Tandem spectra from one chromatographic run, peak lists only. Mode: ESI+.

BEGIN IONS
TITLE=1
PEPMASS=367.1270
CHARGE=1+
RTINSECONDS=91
163.0277 52
189.0432 47
207.0538 124
233.0694 190
251.0798 122
277.0955 275
278.0986 42
321.1217 999
322.1250 177
END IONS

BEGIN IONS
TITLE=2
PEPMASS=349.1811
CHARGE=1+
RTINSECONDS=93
76.9479 6
79.0553 6
86.0612 7
86.0978 23
90.9778 8
98.9766 6
103.0409 7
112.0882 13
120.0820 13
166.0880 7
196.0094 7
263.0605 7
305.1632 10
317.1202 132
318.1271 11
327.1667 11
331.1570 11
349.1833 999
END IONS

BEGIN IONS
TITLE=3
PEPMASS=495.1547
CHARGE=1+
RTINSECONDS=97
89.0591 280
98.9845 30
124.9999 353
133.0859 179
169.0259 134
177.1122 36
213.0515 36
257.0780 26
301.1040 25
375.1985 65
393.2090 582
394.2126 132
495.1549 999
END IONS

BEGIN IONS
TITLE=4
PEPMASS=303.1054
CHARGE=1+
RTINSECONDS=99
231.0838 414
232.0872 39
237.0100 27
239.0260 18
245.0453 18
259.0788 32
303.1053 999
END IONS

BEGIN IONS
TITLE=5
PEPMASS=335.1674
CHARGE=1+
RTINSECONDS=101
303.1411 999
304.1444 164
335.1672 496
END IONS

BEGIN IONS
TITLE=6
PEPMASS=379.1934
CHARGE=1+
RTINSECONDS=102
81.0713 9
86.0979 8
116.0721 7
171.1513 11
207.0561 6
233.0727 9
241.0894 6
277.0998 16
321.1286 7
337.0999 9
361.1459 58
362.1571 10
379.1933 999
END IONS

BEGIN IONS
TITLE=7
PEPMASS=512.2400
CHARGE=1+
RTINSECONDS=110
89.0602 999
101.0613 85
124.9998 719
133.0860 734
169.0257 290
177.1145 219
213.0561 81
257.0825 92
415.2537 275
416.2644 75
495.2193 919
496.2216 211
END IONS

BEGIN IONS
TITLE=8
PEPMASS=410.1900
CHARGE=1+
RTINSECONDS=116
86.0977 16
89.0611 14
163.0296 16
207.0539 26
233.0692 61
234.0764 16
251.0798 40
259.0888 13
277.0952 40
321.1281 14
351.1877 20
365.1549 22
391.1934 20
410.1861 999
END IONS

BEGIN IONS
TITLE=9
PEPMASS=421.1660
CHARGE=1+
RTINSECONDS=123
86.0979 15
87.0446 13
207.0542 15
233.0693 18
251.0800 15
277.0953 15
305.1562 40
319.1361 15
321.1211 26
363.1620 284
364.1653 54
391.1934 209
421.1663 999
END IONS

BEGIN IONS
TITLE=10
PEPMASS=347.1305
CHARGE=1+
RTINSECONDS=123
84.0813 26
86.0969 611
87.1002 36
170.1174 65
237.1958 145
238.1796 40
255.2061 85
275.1097 430
276.1128 55
289.1256 36
311.2317 25
319.1352 41
329.2428 114
347.1299 999
END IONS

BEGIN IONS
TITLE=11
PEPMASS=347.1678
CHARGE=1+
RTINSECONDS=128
86.0969 12
275.1101 5
287.1147 18
287.1510 22
288.2168 5
321.0317 9
347.1673 999
END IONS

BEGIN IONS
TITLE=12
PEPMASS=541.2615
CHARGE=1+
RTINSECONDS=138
540.2697 47
541.2616 999
END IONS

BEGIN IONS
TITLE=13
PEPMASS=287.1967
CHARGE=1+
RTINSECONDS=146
84.0813 267
86.0969 725
97.1016 403
100.0760 586
107.0858 162
117.1025 168
125.0961 651
170.1174 288
171.1013 158
189.1119 810
215.1252 313
223.1802 696
224.1674 387
241.1906 329
251.1791 515
252.1630 431
269.1856 999
270.1738 594
END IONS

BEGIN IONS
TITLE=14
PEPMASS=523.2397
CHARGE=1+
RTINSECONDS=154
86.0978 66
87.0454 64
89.0602 255
133.0862 100
177.1142 46
359.1824 127
359.6930 63
393.2101 318
394.2182 44
451.2148 999
452.2180 222
463.2510 241
464.2636 55
465.2294 252
466.2403 45
477.2303 176
478.2436 47
END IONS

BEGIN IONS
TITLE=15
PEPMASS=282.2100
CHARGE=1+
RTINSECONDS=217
81.0721 82
83.0878 64
89.0619 99
93.0722 55
95.0877 105
97.1033 98
98.9864 100
107.0877 62
109.1033 65
111.1189 48
114.0683 128
121.1032 56
133.0860 52
135.1186 50
140.1088 78
163.1118 41
264.1954 999
265.1995 220
END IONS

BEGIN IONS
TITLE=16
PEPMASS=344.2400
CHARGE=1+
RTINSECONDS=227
81.0714 332
83.0507 589
83.0870 272
91.0558 219
93.0715 382
95.0872 388
105.0716 370
107.0872 277
109.1029 300
111.0822 651
114.1295 294
119.0873 325
121.0666 999
121.1030 301
147.1190 324
149.0983 219
158.1563 604
218.1424 227
END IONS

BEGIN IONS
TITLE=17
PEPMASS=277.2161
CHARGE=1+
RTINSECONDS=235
79.0548 458
81.0704 999
91.0547 287
93.0703 899
95.0860 952
105.0702 406
107.0858 700
109.1014 566
119.0857 333
121.1013 709
123.1170 261
133.1012 343
135.1168 776
147.1167 331
149.1324 450
161.1324 240
163.1118 236
259.2097 238
END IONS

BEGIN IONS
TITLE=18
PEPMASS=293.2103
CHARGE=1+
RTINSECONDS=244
81.0704 277
91.0547 278
93.0703 303
95.0496 223
95.0859 319
99.0808 193
105.0702 261
107.0858 275
109.1014 237
117.0701 200
119.0857 188
121.1013 202
133.1012 202
151.1117 999
233.1323 280
275.1995 263
277.2159 479
293.2091 664
END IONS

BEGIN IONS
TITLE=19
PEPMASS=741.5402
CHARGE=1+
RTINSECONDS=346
89.0602 302
133.0859 188
177.1120 56
283.2628 529
284.2661 137
309.2784 999
310.2816 430
311.2855 63
END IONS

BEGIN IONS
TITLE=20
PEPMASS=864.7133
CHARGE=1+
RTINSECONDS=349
255.2313 131
283.2626 999
284.2659 204
311.2937 131
END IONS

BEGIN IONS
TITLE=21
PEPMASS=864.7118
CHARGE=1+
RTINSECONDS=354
255.2314 180
283.2627 999
284.2660 196
311.2938 170
END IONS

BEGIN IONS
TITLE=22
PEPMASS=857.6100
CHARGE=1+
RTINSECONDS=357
89.0602 198
133.0859 118
311.2940 999
312.2973 288
END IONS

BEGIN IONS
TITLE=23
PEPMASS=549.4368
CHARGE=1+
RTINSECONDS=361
89.0602 47
236.2005 100
311.2940 999
312.2973 286
END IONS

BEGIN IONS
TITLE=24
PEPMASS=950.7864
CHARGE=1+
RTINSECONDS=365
283.2628 128
297.2784 941
298.2817 188
311.2940 999
312.2973 227
325.3096 92
950.7864 59
END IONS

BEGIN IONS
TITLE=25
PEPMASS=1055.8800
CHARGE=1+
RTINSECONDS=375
98.9846 999
283.2628 103
297.2784 72
311.2940 106
END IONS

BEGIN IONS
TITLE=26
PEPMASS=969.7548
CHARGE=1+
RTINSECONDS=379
283.2632 8
284.2661 6
311.2940 39
312.2973 52
313.3002 37
314.3030 15
685.4837 30
686.4878 13
969.7561 999
END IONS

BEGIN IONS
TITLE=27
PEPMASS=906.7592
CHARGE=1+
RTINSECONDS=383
283.2628 116
297.2784 948
298.2817 188
311.2940 999
312.2972 219
325.3095 84
906.7597 49
END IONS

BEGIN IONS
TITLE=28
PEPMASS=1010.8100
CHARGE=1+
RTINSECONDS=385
85.1016 40
89.0602 82
95.0859 48
133.0859 40
269.2471 443
270.2508 85
283.2628 999
284.2663 171
297.2784 878
298.2817 183
311.2940 772
312.2973 155
1010.8082 64
END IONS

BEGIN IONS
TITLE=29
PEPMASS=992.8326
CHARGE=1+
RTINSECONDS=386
283.2621 56
311.2939 999
312.2973 303
339.3253 791
340.3286 181
992.8325 52
END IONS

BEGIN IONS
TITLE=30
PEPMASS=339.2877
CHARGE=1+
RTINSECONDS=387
79.0556 137
81.0704 852
83.0860 965
85.1025 249
93.0703 302
95.0859 999
97.0653 207
97.1015 760
107.0857 243
109.1015 661
111.0817 115
111.1183 185
121.1013 549
123.1184 201
135.1185 499
149.1322 204
247.2447 117
265.2576 200
END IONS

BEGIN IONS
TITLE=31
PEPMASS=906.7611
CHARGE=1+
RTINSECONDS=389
283.2628 119
297.2784 947
298.2817 186
311.2939 999
312.2972 209
325.3095 95
906.7589 45
END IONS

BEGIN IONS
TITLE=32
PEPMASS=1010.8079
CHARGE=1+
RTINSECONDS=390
89.0602 52
95.0860 41
269.2471 589
270.2506 105
283.2628 999
284.2662 180
297.2784 984
298.2818 188
311.2939 655
312.2974 151
1010.8079 71
END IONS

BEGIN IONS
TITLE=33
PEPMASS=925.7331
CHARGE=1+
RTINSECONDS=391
87.0454 6
89.0610 7
95.0868 8
117.0924 6
121.1028 5
269.2466 10
283.2626 21
284.2668 13
285.2725 6
297.2787 12
298.2827 10
311.2939 43
312.2975 51
313.3005 37
314.3037 13
641.4590 26
642.4636 10
925.7300 999
END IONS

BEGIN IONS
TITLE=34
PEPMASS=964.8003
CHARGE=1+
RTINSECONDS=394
105.0007 192
283.2628 44
311.2939 999
312.2971 201
END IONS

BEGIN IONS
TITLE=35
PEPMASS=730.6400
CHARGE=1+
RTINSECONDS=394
200.2371 999
201.2404 141
255.2313 49
283.2626 339
311.2939 65
END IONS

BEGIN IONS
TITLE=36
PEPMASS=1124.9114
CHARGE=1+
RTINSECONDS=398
89.0602 40
95.0860 41
283.2629 56
311.2941 999
312.2975 215
339.3254 824
340.3289 184
367.3566 42
END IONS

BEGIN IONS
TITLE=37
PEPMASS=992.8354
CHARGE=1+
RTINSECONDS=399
283.2628 118
309.2784 53
311.2941 999
312.2973 203
339.3255 921
340.3288 219
992.8331 44
END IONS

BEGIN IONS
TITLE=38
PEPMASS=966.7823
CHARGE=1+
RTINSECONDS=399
89.0602 43
269.2471 519
270.2504 94
283.2628 999
284.2661 188
297.2783 968
298.2816 184
311.2939 779
312.2973 277
966.7814 79
END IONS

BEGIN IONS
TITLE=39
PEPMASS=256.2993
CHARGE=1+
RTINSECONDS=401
144.1768 999
145.1803 100
186.2244 52
END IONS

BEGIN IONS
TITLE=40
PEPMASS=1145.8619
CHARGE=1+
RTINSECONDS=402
81.0713 11
89.0610 8
91.0553 6
93.0712 9
109.1027 9
121.1025 9
311.2941 73
312.2975 101
313.3002 64
314.3028 18
861.5906 42
862.5908 21
1145.8608 999
END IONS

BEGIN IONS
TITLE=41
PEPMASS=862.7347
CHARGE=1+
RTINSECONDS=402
200.2371 102
283.2626 93
297.2783 859
298.2817 182
311.2939 999
312.2972 186
325.3096 76
862.7345 41
END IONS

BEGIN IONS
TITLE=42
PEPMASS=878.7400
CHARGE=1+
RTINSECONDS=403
81.0714 44
89.0604 45
95.0860 58
117.0912 47
131.0704 63
269.2470 724
270.2504 127
283.2627 999
284.2660 195
297.2432 50
297.2781 888
298.2814 190
311.2938 766
312.2973 236
END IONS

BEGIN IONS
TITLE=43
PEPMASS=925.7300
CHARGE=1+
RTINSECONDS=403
89.0601 8
283.2625 22
284.2660 9
311.2939 56
312.2972 38
313.3005 23
314.3029 10
641.4590 31
642.4631 12
925.7301 999
END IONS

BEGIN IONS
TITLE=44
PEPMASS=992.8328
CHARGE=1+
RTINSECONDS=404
283.2629 99
309.2785 65
311.2941 999
312.2974 217
339.3255 914
340.3288 226
367.3571 50
992.8344 55
END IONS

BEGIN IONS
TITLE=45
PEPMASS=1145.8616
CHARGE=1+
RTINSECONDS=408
91.0555 5
95.0870 11
121.1028 10
311.2946 57
312.2975 77
313.3002 45
314.3032 17
861.5877 35
862.5923 20
1145.8612 999
END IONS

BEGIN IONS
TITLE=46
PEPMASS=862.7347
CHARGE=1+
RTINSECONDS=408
200.2372 93
283.2629 95
297.2785 921
298.2819 195
311.2941 999
312.2974 204
325.3096 84
END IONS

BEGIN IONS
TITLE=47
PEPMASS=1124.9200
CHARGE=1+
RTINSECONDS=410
283.2626 108
297.2786 58
311.2941 999
312.2974 200
339.3254 758
340.3287 185
367.3568 72
END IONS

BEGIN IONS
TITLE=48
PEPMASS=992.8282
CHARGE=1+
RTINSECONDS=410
283.2626 86
311.2939 999
312.2973 195
339.3253 883
340.3285 204
367.3566 51
992.8302 52
END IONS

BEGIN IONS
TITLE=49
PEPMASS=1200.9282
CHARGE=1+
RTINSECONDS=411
283.2628 978
284.2662 171
311.2940 999
312.2974 185
END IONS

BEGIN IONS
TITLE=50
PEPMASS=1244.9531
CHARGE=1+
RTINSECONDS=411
117.0912 44
283.2629 999
284.2663 175
311.2942 959
312.2974 187
END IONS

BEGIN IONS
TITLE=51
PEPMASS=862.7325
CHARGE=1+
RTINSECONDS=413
200.2371 222
283.2626 116
297.2784 902
298.2819 200
311.2941 999
312.2974 224
325.3101 78
862.7313 41
END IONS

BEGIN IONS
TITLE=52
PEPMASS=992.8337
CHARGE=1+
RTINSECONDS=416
283.2626 109
311.2940 999
312.2974 214
339.3254 895
340.3288 212
367.3567 80
END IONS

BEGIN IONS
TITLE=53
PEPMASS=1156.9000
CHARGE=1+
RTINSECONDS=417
95.0860 40
283.2628 968
284.2663 174
311.2940 999
312.2974 214
END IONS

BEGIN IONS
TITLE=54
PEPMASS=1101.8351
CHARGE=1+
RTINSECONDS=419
311.2939 31
312.2974 42
313.3005 26
314.3028 9
817.5638 39
818.5665 20
1101.8354 999
END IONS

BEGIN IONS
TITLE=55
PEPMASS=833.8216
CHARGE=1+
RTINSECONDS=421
200.2371 999
201.2406 132
269.2472 100
283.2626 101
297.2781 91
311.2940 130
END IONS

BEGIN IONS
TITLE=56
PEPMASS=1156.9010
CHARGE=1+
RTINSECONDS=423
283.2627 999
284.2660 182
311.2939 970
312.2972 197
END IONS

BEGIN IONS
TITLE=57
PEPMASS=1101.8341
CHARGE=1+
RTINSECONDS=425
311.2939 21
312.2974 27
313.3006 18
314.3041 7
817.5631 35
818.5662 17
1101.8352 999
END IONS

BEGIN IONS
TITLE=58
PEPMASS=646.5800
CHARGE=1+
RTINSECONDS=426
85.1025 91
87.0452 46
115.0768 101
117.0911 183
175.1357 82
200.2370 999
250.2556 74
262.2527 794
263.2606 203
264.2683 419
265.2757 98
280.2664 71
283.2679 229
284.2708 45
311.2936 153
312.3006 50
479.3230 221
628.6100 47
END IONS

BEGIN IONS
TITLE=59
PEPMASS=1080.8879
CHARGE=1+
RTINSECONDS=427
283.2633 53
297.2781 73
311.2939 999
312.2974 193
339.3253 744
340.3288 160
END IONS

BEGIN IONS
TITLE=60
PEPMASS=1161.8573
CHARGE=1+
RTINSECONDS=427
95.0871 7
283.2629 15
284.2660 19
285.2696 12
311.2938 23
312.2970 22
313.2997 12
877.5822 22
878.5803 11
905.6139 16
906.6410 9
1161.8567 999
END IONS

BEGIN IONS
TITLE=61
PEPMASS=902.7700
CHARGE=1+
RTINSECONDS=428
200.2371 217
270.3151 999
271.3184 67
311.2940 863
312.2975 179
END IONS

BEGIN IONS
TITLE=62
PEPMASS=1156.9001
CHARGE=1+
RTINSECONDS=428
283.2628 999
284.2661 170
311.2939 953
312.2972 188
END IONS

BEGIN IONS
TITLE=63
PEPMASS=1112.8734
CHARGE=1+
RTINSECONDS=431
283.2627 999
284.2660 185
311.2938 963
312.2971 201
END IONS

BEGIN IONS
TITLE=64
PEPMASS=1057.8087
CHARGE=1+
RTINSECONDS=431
98.9846 6
200.2371 34
311.2941 15
312.2974 24
313.3000 15
314.3043 6
773.5377 33
774.5421 15
1057.8091 999
END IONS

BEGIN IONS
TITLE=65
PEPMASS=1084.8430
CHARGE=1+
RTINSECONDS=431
255.2315 143
283.2628 999
284.2662 309
311.2940 143
312.2975 50
END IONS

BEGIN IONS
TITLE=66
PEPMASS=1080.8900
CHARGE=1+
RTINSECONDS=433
283.2629 56
311.2940 999
312.2973 247
339.3254 799
340.3287 177
1080.8915 49
END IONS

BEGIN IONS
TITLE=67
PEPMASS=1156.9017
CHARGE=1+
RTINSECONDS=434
283.2628 999
284.2661 166
311.2941 963
312.2972 188
END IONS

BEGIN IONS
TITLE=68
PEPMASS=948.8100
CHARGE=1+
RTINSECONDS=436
95.0859 46
283.2625 65
297.2788 58
311.2941 999
312.2975 199
339.3254 884
340.3288 207
881.7102 52
948.8166 42
END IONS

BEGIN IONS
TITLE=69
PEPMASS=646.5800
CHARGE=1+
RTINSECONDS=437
81.0712 53
85.1023 72
97.0661 40
115.0755 252
117.0913 395
131.0715 76
175.1353 151
200.2371 999
233.1772 70
262.2560 192
264.2727 179
283.2626 358
284.2707 183
311.2997 209
312.3026 74
479.3251 267
480.3345 51
506.3563 40
END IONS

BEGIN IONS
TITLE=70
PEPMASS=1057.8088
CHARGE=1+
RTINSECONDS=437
200.2372 13
311.2941 16
312.2972 17
313.3001 11
773.5381 41
774.5402 17
1057.8093 999
END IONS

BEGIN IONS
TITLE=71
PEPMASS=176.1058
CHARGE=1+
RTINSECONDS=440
82.0531 222
88.0226 48
94.0540 99
95.0619 191
108.0693 46
119.0505 52
129.1468 171
134.0730 487
135.0335 108
135.0791 999
136.0873 52
153.0910 49
161.0837 41
176.1056 657
END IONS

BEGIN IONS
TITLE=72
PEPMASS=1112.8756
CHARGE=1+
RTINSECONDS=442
283.2628 999
284.2661 187
311.2939 967
312.2972 199
END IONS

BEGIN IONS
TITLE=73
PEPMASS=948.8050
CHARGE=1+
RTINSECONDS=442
95.0859 46
283.2629 72
297.2785 80
311.2940 999
312.2974 206
339.3254 833
340.3288 207
367.3560 41
948.8129 43
END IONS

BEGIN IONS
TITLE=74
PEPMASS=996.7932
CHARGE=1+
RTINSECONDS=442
255.2315 108
283.2333 51
283.2629 999
284.2662 192
311.2939 131
END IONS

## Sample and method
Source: Homo sapiens
MS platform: Q Exactive
Preparation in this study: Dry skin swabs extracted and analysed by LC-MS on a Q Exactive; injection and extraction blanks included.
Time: 16 days since placement
Clinical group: post rupture
Material: skin swab, left hip (dry swab)
Project: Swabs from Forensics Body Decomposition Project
